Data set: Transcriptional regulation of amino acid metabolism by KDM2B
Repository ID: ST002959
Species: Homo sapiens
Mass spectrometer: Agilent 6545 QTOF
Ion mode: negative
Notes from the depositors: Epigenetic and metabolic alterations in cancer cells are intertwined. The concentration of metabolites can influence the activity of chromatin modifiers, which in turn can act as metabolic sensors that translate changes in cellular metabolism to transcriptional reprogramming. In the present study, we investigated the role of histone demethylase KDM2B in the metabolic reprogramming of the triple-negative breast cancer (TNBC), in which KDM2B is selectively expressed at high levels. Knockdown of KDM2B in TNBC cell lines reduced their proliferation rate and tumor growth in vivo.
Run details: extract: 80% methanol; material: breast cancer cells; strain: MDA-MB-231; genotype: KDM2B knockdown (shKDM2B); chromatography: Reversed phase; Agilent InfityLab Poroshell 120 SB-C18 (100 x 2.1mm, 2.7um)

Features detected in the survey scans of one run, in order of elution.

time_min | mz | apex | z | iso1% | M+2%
18.75 | 305.0492 | 9.2e5 | - | - | -
18.75 | 247.0280 | 5.7e5 | - | - | -
18.75 | 130.0159 | 4.7e5 | - | - | -
18.75 | 304.0525 | 3.9e5 | - | - | -
18.76 | 174.9551 | 1.9e6 | - | - | -
18.78 | 262.0381 | 4.0e6 | - | - | -
18.78 | 236.0411 | 4.0e5 | - | - | -
18.78 | 150.0251 | 3.9e5 | - | - | -
18.79 | 261.0419 | 2.5e6 | - | - | -
18.79 | 217.0344 | 2.3e6 | - | - | -
18.79 | 216.0379 | 5.6e5 | - | - | -
18.82 | 174.0232 | 6.9e5 | - | - | -
18.85 | 306.0447 | 1.3e6 | - | - | -
18.87 | 260.0457 | 8.0e5 | - | - | -
18.89 | 307.0410 | 7.2e5 | - | - | -
19.81 | 96.9587 | 2.7e6 | - | - | -
19.84 | 505.9879 | 4.4e5 | - | - | -
